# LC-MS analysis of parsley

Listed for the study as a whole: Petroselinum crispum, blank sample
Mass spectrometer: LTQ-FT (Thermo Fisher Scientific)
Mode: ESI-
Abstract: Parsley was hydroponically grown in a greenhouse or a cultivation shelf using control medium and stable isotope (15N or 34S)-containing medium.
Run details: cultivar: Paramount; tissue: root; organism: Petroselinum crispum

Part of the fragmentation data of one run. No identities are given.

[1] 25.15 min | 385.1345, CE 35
340.2517 / 100
339.1888 / 10

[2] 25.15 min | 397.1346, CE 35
379.2601 / 100
221.1244 / 94
337.2424 / 59
174.9761 / 49
113.0357 / 41
335.1687 / 36
157.0393 / 23
161.0155 / 21
279.1894 / 16
361.1464 / 14
115.0533 / 10
143.0338 / 7
158.9293 / 5
365.2326 / 5
173.0396 / 5
260.9429 / 5
202.9696 / 5
321.1656 / 4
275.2652 / 4
307.1967 / 4
303.0747 / 3
249.0242 / 3
353.1432 / 3
191.1249 / 3
167.0609 / 3

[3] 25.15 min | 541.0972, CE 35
475.2886 / 100
523.1533 / 85
507.0903 / 60
457.2345 / 37
377.1102 / 31
411.1926 / 29
345.1791 / 28
489.1946 / 27
387.3039 / 14
327.1885 / 13
257.1663 / 13
522.3351 / 10
431.2836 / 9
439.2518 / 8
505.0950 / 7
323.1669 / 7
465.1410 / 6
181.0756 / 6
399.1967 / 6
445.2975 / 6
463.2462 / 6
275.0766 / 5
291.0634 / 5
233.0238 / 5
471.1682 / 5
413.2302 / 5
474.1395 / 4
393.0285 / 4

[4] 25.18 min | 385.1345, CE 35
340.2886 / 100

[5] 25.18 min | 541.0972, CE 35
475.2096 / 100
523.1644 / 99
507.3054 / 49
457.1968 / 39
377.1545 / 34
345.0641 / 30
411.2383 / 27
489.2600 / 22
387.2000 / 19
257.0895 / 16
439.1949 / 13
431.2635 / 10
465.1670 / 10
522.2614 / 10
474.2236 / 9
327.1622 / 9
505.1231 / 8
199.1250 / 8
437.0963 / 6
413.4267 / 6
506.4395 / 5
445.2553 / 5
323.0651 / 5
463.2148 / 5
361.1928 / 5
399.2552 / 4
181.1424 / 4
393.2312 / 4

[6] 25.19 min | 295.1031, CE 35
118.8816 / 100
112.9232 / 78
100.9686 / 61
88.9077 / 49
143.0681 / 48
179.0367 / 39
130.8707 / 37
133.0098 / 24
160.9156 / 22
180.9639 / 19
87.0309 / 11
124.9976 / 10
148.9003 / 5
114.8393 / 5
249.0906 / 5
85.0172 / 5
277.0872 / 5
251.1156 / 4
94.9821 / 2

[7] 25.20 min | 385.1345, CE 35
341.0829 / 100
339.2119 / 3

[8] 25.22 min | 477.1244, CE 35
337.1873 / 100
459.2655 / 44
277.1167 / 40
217.0633 / 38
319.1126 / 31
157.0162 / 27
175.0233 / 18
161.0431 / 12
287.1212 / 12
301.1864 / 12
417.1283 / 10
199.0305 / 8
415.0365 / 8
259.0422 / 7
432.8071 / 7
201.1389 / 6
139.0042 / 6
158.9334 / 5
143.0034 / 5
181.1024 / 5
441.1082 / 4
223.0419 / 4
427.2924 / 3
445.1367 / 3
141.0130 / 3
167.0386 / 3
192.9963 / 3
343.7758 / 3

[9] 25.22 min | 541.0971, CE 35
523.2443 / 100
475.2403 / 97
507.2098 / 65
457.3436 / 39
411.2603 / 30
345.2500 / 29
489.2529 / 29
377.2048 / 29
257.1992 / 18
387.2869 / 15
439.0938 / 14
327.2205 / 11
463.3497 / 9
474.5660 / 9
465.1660 / 7
399.2726 / 7
413.2280 / 7
419.0813 / 6
495.1713 / 6
431.3531 / 6
323.0880 / 5
445.2440 / 5
405.0387 / 5
522.1633 / 4
181.0935 / 4
479.0869 / 4
199.0299 / 4
341.2234 / 4

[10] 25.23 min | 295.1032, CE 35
113.0141 / 100
119.0106 / 96
100.8902 / 60
143.0388 / 55
88.9838 / 47
178.8330 / 29
130.9418 / 26
133.0525 / 25
160.9125 / 19
148.8928 / 14
181.0696 / 14
249.1123 / 9
125.0178 / 8
251.1016 / 6
86.9900 / 5
114.9193 / 5
277.1538 / 5
207.0418 / 4
236.8864 / 3
85.1138 / 3
175.1013 / 2
173.2078 / 2

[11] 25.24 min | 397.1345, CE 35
221.0800 / 100
379.1992 / 99
337.1528 / 59
174.9380 / 45
335.1495 / 30
161.0230 / 25
380.3034 / 24
157.0215 / 22
112.9835 / 21
338.2388 / 18
222.1765 / 11
279.0869 / 10
336.2623 / 10
361.1572 / 8
128.9405 / 7
261.0972 / 6
321.2204 / 6
317.2742 / 6
113.9418 / 5
173.1553 / 5
291.0843 / 4
362.2316 / 4
280.1253 / 4
159.0070 / 3
176.0410 / 3
114.9778 / 3
138.8965 / 2
145.0917 / 2

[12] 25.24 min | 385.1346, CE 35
341.2547 / 100
340.3296 / 7
339.2743 / 3

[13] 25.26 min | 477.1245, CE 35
337.1326 / 100
277.1387 / 56
319.1400 / 37
459.2232 / 29
217.0247 / 29
156.9904 / 17
301.1629 / 12
175.0347 / 11
287.1366 / 10
417.3061 / 9
200.9775 / 7
192.9054 / 7
445.3344 / 6
433.3393 / 6
198.9641 / 6
441.1254 / 5
427.3530 / 4
161.0385 / 4
259.0781 / 3
283.3053 / 3
357.3676 / 3
430.9375 / 3
140.9565 / 3
138.9936 / 3
344.0623 / 2
137.1087 / 2
415.2973 / 2
355.1395 / 2

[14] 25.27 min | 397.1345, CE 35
379.2628 / 100
221.0681 / 83
337.2415 / 75
380.3067 / 56
175.0013 / 50
112.9267 / 32
338.0984 / 30
222.1898 / 23
156.9853 / 22
335.2712 / 22
161.0649 / 20
336.2466 / 17
176.0067 / 14
128.9085 / 13
279.1896 / 12
361.0931 / 10
113.9063 / 7
261.1600 / 5
157.9619 / 4
159.0909 / 4
317.3630 / 4
160.0150 / 3
130.8310 / 3
362.0974 / 3
162.0280 / 3
143.0981 / 3

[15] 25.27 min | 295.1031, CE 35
112.8721 / 100
118.9680 / 67
100.9693 / 54
142.9501 / 33
161.0181 / 22
133.0480 / 21
179.0011 / 19
130.9120 / 18
149.0066 / 11
124.8958 / 9
249.0355 / 7
276.8750 / 6
207.0543 / 5
181.0779 / 4
86.8624 / 4
237.2356 / 3
173.0723 / 3
115.0931 / 3
147.0312 / 3
84.9804 / 2
135.8866 / 2

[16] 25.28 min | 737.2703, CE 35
398.1776 / 100
719.6049 / 43
397.1193 / 25
694.6020 / 17
584.0604 / 14
532.4710 / 12
647.6565 / 11
660.0659 / 10
266.1904 / 9
354.1122 / 9
408.1739 / 9
720.3937 / 5

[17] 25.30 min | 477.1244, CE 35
337.1920 / 100
277.0268 / 41
319.1600 / 24
459.2771 / 23
174.9823 / 18
217.0649 / 17
157.0750 / 13
417.1936 / 8
301.1076 / 8
287.1939 / 8
445.1881 / 8
142.8572 / 7
200.9939 / 5
258.8929 / 5
161.0549 / 5
138.9879 / 4
180.8137 / 4
295.0289 / 3
283.0793 / 3
433.3071 / 3
467.9281 / 3
235.1100 / 3
383.4671 / 3
155.0688 / 3
458.4037 / 2
415.3120 / 2
344.0717 / 2
219.0549 / 2

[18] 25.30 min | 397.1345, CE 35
221.0742 / 100
379.1768 / 98
337.2067 / 53
174.9296 / 43
335.1740 / 31
380.2632 / 30
112.9324 / 26
157.0291 / 25
161.0425 / 22
222.1177 / 16
338.1539 / 14
336.3765 / 11
361.2913 / 9
279.3054 / 8
129.0030 / 7
158.9613 / 6
261.1272 / 6
321.1707 / 6
157.9284 / 4
280.2725 / 3
176.0090 / 3
317.2573 / 3
115.0228 / 2
162.1586 / 2

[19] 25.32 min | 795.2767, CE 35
397.3350 / 100
603.2755 / 10
640.0261 / 7
445.1978 / 6
485.2805 / 5
751.7658 / 3
441.3339 / 3
665.4389 / 3
237.0196 / 3
379.2150 / 3
517.3466 / 2
501.4568 / 2
369.7438 / 2
347.1702 / 2

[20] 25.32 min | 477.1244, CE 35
337.1323 / 100
277.0372 / 54
319.1993 / 45
217.0953 / 38
459.1872 / 27
175.0025 / 21
338.1833 / 18
156.9669 / 17
287.2136 / 14
301.2233 / 13
417.1556 / 12
201.0874 / 7
193.1557 / 6
460.1386 / 6
142.9458 / 5
445.1028 / 5
320.1923 / 5
278.2506 / 5
427.2641 / 5
159.0140 / 5
199.0911 / 4
161.0229 / 4
219.1338 / 4
139.0729 / 4
259.2844 / 4
218.1980 / 3
432.1116 / 3
181.0964 / 3

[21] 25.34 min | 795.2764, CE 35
397.2350 / 100
665.2331 / 7
677.3931 / 4
719.5563 / 3
597.4298 / 3
678.8463 / 3
407.4473 / 2
726.9096 / 2
733.5820 / 2

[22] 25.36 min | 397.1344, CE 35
381.1512 / 100
353.2393 / 91
237.0065 / 73
339.2152 / 58
222.2253 / 54
337.1771 / 42
278.9473 / 36
355.1948 / 34
156.9882 / 30
380.2122 / 29
338.2912 / 26
223.0604 / 26
137.0126 / 22
221.0347 / 19
161.0753 / 19
174.9839 / 16
379.2835 / 15
114.9583 / 13
159.1073 / 11
367.0257 / 9
219.2640 / 9
277.1835 / 7
193.0218 / 7
315.1441 / 6
321.2020 / 5
331.1605 / 5
335.6695 / 5
114.0955 / 5

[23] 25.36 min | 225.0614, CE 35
179.0252 / 100
207.0413 / 15
181.0574 / 9
205.0251 / 3
183.1206 / 2

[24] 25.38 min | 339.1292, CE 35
207.0600 / 100
161.0525 / 8
233.0743 / 3
293.1256 / 2

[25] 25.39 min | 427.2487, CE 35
409.1896 / 100
311.3302 / 94
381.2334 / 73
251.1486 / 51
367.2482 / 51
213.0888 / 42
156.9554 / 24
383.3892 / 22
365.2141 / 17
195.0497 / 16
339.1869 / 15
331.2026 / 13
391.1697 / 12
351.2501 / 9
336.9275 / 8
249.1923 / 8
342.2613 / 8
265.1218 / 8
174.9187 / 8
417.8874 / 7
340.4008 / 7
258.9780 / 7
377.2271 / 7
307.0772 / 7
128.8378 / 6
142.9692 / 6
335.3044 / 5
269.1401 / 5

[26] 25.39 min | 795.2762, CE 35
397.2687 / 100
777.3205 / 19
764.5667 / 5
502.2355 / 4
617.0295 / 3
662.5043 / 3
715.2621 / 2

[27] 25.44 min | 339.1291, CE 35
207.1436 / 100
161.0139 / 7
293.1799 / 3

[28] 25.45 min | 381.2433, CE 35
366.3359 / 100
365.3268 / 42
307.3608 / 5
335.3029 / 3
241.0287 / 3
321.2859 / 2

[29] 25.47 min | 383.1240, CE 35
263.1840 / 100
365.1545 / 28
367.2791 / 12
203.1064 / 10
245.0992 / 9
275.0885 / 7
293.2258 / 4
227.1472 / 4
366.3209 / 3
201.0481 / 3
339.1869 / 2
321.2592 / 2

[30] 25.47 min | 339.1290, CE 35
207.1311 / 100
160.9856 / 7
293.1016 / 4
233.0447 / 2

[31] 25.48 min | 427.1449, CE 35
409.1604 / 100
311.3156 / 99
381.1944 / 81
213.0444 / 57
335.1110 / 44
367.2216 / 42
339.0815 / 20
174.9261 / 20
343.1711 / 20
251.2516 / 16
309.2574 / 12
160.9331 / 11
365.1932 / 11
306.0825 / 9
329.2089 / 9
305.1381 / 8
349.3434 / 7
307.1313 / 7
391.4272 / 7
409.8170 / 7
337.3476 / 6
342.3866 / 6
295.1760 / 6
283.2539 / 5
162.9210 / 5
379.1914 / 5
327.1438 / 5
370.7876 / 4

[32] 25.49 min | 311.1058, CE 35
219.0789 / 100
147.0738 / 64
247.1803 / 56
245.2038 / 30
129.0148 / 22
265.0394 / 10
275.2607 / 8
241.1951 / 8
180.8746 / 4
144.9936 / 4
267.1154 / 3
116.9324 / 3
218.1024 / 2

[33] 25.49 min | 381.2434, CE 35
366.3325 / 100
365.2659 / 36
307.3352 / 4
240.9795 / 4
335.2341 / 3
289.1096 / 2
205.0152 / 2
337.2537 / 2

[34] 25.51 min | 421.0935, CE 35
333.0767 / 100
259.0734 / 5
170.9636 / 4

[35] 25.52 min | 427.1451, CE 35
409.2820 / 100
381.2937 / 66
311.1133 / 47
383.1622 / 40
251.2181 / 37
212.9239 / 36
335.1076 / 28
175.0040 / 26
343.0142 / 25
161.0105 / 22
367.1852 / 22
329.1682 / 20
391.3724 / 19
322.1283 / 19
295.2037 / 17
365.3111 / 16
247.0783 / 14
341.2190 / 12
297.3036 / 10
378.1415 / 9
339.3201 / 9
245.0385 / 8
384.9078 / 7
411.9886 / 7
293.2010 / 7
407.4452 / 6
342.1494 / 6
210.9409 / 5

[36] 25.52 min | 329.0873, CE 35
148.9490 / 100
282.9824 / 27
143.1162 / 24
118.9944 / 18
166.9779 / 12
112.9562 / 11
160.9222 / 10
104.9725 / 9
284.9844 / 9
125.0234 / 9
131.0942 / 7
244.9317 / 5
296.8959 / 5
115.1092 / 4
227.0448 / 4
310.9534 / 4
181.2289 / 3
199.0874 / 3
264.8621 / 3
237.1703 / 3
194.9951 / 3
146.9901 / 2
212.9547 / 2
200.9473 / 2
225.0422 / 2

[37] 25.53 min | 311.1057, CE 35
219.1385 / 100
146.9613 / 69
247.1908 / 46
245.0631 / 31
128.9705 / 18
144.9799 / 9
265.1559 / 6
275.1224 / 5
181.0883 / 4
267.1048 / 4
293.1709 / 4
241.2843 / 2

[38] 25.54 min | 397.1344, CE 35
353.2568 / 100
381.1780 / 22
137.0168 / 17
237.1721 / 13
175.0826 / 7
339.2987 / 5
363.2091 / 4
112.9896 / 3
355.0982 / 3
380.3487 / 2
223.0038 / 2
177.0230 / 2
279.8245 / 2
337.9933 / 2
351.2993 / 2
176.1742 / 2
295.3009 / 2

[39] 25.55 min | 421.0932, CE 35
333.1072 / 100
259.0806 / 5
171.0574 / 3

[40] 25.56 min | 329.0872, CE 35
148.9628 / 100
112.9388 / 26
283.0605 / 24
142.9482 / 16
118.8847 / 15
105.0142 / 12
100.9609 / 10
285.1974 / 10
161.0310 / 8
131.0820 / 7
179.1116 / 7
167.0497 / 7
226.9588 / 5
197.1086 / 5
237.1020 / 4
311.0691 / 3
208.8233 / 3
172.9698 / 3
122.9629 / 3
199.1838 / 2
296.9141 / 2
124.9953 / 2
151.1155 / 2
238.8372 / 2

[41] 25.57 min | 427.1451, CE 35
409.1820 / 100
381.2271 / 71
311.2327 / 68
213.0582 / 45
251.1382 / 28
339.0866 / 24
365.2007 / 17
329.2647 / 16
367.2206 / 16
291.0659 / 14
175.0870 / 13
391.2653 / 11
335.0034 / 11
383.3384 / 11
161.0572 / 10
326.9727 / 9
395.0744 / 8
297.1837 / 8
309.1826 / 7
158.9803 / 6
355.3424 / 6
244.9679 / 6
310.0613 / 5
200.8712 / 5
395.9508 / 5
267.1653 / 5
341.2875 / 4
412.4277 / 4

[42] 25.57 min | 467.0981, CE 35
421.2928 / 100
383.2453 / 70
420.1868 / 32
423.0828 / 24
378.9647 / 22
449.3033 / 13
160.9626 / 12
319.2812 / 10
375.2850 / 9
372.6681 / 9
353.3583 / 9
344.7831 / 8
355.0028 / 7
351.1704 / 5
334.9605 / 5
432.7885 / 5
448.3015 / 4
333.1627 / 4
389.2260 / 4
216.9741 / 3
341.4242 / 3
168.9922 / 3
142.9199 / 3
305.1418 / 3
447.4609 / 3
309.3291 / 3
430.2132 / 3
430.8257 / 2

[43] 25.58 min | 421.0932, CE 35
333.0989 / 100
334.1809 / 94
259.0302 / 9
260.0903 / 6
171.0561 / 6

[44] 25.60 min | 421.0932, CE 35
333.1163 / 100
258.9776 / 7
170.9959 / 4

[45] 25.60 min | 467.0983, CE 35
420.8427 / 100
383.2088 / 73
421.4830 / 71
423.3606 / 44
419.8386 / 41
449.3697 / 31
367.1260 / 18
403.0596 / 15
319.1502 / 12
309.3267 / 11
241.1236 / 10
368.9907 / 9
359.2461 / 9
179.1407 / 8
375.1406 / 8
248.8716 / 7
389.1330 / 7
407.2387 / 6
341.2935 / 6
321.3143 / 6
431.3532 / 5
275.3229 / 5
337.3822 / 5
291.2110 / 4
197.0792 / 3
235.0315 / 3
333.2701 / 3
349.3908 / 3

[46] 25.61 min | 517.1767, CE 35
471.2561 / 100
336.9637 / 11
397.4400 / 9
497.0110 / 8
425.0122 / 7
499.0959 / 6
419.2780 / 6
437.3232 / 4
308.0156 / 4
481.0180 / 3
223.0530 / 3
421.2542 / 2
388.1746 / 2
487.7937 / 2

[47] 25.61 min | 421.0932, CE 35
334.0921 / 100
333.0849 / 92
258.9308 / 7
260.0561 / 5
170.9907 / 4
171.9675 / 2

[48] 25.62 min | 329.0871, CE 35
148.9122 / 100
283.0104 / 32
113.0059 / 23
143.0159 / 17
104.9496 / 11
161.1823 / 10
101.0485 / 10
311.0759 / 9
130.9939 / 9
179.0372 / 8
285.0286 / 7
237.0854 / 4
265.1552 / 4
241.0610 / 4
282.0937 / 4
209.0489 / 4
309.0122 / 4
220.8605 / 4
213.0156 / 4
211.2418 / 3
252.9636 / 3
261.2935 / 2
158.8202 / 2
196.8716 / 2
244.8866 / 2

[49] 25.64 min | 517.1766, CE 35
471.2349 / 100
425.2629 / 16
493.7801 / 13
397.2060 / 12
321.3397 / 8
341.3408 / 7
295.2432 / 6
287.1497 / 5
401.2715 / 4
488.4250 / 4
421.2575 / 4
473.2194 / 4
457.3237 / 4
275.2603 / 3
309.0266 / 3
413.0905 / 3
500.2272 / 3
349.2690 / 2
325.3830 / 2

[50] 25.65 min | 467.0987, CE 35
421.2326 / 100
420.3634 / 66
319.0952 / 39
309.1577 / 37
449.3075 / 30
423.1266 / 29
341.2371 / 23
369.2710 / 22
448.2405 / 20
295.0428 / 18
375.0781 / 16
392.1044 / 16
383.2165 / 14
308.2505 / 13
291.3256 / 12
424.2895 / 11
292.8921 / 11
333.3977 / 10
349.1605 / 8
304.9437 / 8
345.2639 / 8
132.9068 / 7
285.2986 / 7
419.3124 / 6
347.0923 / 6
439.9138 / 6
377.1617 / 6
331.1339 / 6

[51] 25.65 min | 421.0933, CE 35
333.1332 / 100
334.1242 / 79
259.0656 / 6
260.1222 / 3
171.0011 / 3
